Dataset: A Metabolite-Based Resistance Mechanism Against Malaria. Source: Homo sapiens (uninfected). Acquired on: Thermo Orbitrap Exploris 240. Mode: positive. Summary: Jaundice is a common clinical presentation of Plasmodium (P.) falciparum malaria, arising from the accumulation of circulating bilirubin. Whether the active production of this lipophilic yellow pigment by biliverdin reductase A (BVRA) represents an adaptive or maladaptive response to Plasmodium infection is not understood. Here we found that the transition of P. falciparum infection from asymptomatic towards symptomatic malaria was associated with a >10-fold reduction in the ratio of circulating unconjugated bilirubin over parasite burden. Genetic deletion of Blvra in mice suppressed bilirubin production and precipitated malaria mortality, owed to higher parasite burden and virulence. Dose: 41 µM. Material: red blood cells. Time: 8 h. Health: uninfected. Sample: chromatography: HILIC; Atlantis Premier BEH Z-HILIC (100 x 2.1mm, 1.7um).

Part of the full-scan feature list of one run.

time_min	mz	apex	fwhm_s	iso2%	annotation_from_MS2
0.04	74.0963	1.3e7	3	-
0.06	74.0963	7.2e6	4	-
0.44	74.0963	1.7e6	10	-
0.70	74.0963	1.9e6	14	-
0.72	708.5102	2.4e6	4	11
0.73	403.2320	1.3e7	5	3
0.73	448.2898	5.5e6	4	3
0.73	425.2139	4.8e6	4	-
0.73	441.1878	3.5e6	5	6
0.73	647.4575	2.0e6	5	11
0.73	680.4790	1.5e6	5	10
0.73	406.2793	1.2e6	5	-
0.73	329.1589	9.8e5	5	-	C16H25O7+
0.73	663.4524	7.4e5	5	11
0.73	383.2034	6.7e5	4	-
0.75	361.2216	1.6e6	5	-	Tributyl citrate, C18H32O7 [M+H]+
0.75	378.2480	7.9e5	4	-
0.75	576.3004	7.4e5	5	-
0.76	390.2117	1.4e6	5	-	C18H32NO8+
0.76	350.3260	1.3e6	6	7
0.76	325.2004	9.0e5	5	-
0.76	468.3885	8.2e5	6	-
0.76	424.3627	8.2e5	6	-
0.76	652.3527	7.7e5	5	-	C30H54NO14+
0.76	512.4147	6.9e5	6	-
0.76	556.4408	6.7e5	6	-
0.76	380.3365	6.6e5	6	-
0.76	438.3781	6.0e5	6	-	C23H52NO6+
0.78	432.2373	9.7e7	5	4
0.78	460.2685	6.2e7	6	4
0.78	415.2108	5.5e7	5	4
0.78	453.1666	6.4e6	5	8
0.78	473.2637	5.7e6	5	4
0.78	459.2480	3.9e6	5	-
0.78	437.1926	3.2e6	5	3
0.78	458.2335	2.0e6	6	-
0.78	486.2646	1.9e6	6	5
0.78	846.4405	1.9e6	4	-
0.78	281.1379	1.8e6	5	-	C15H21O5+
0.78	488.2997	1.6e6	6	-
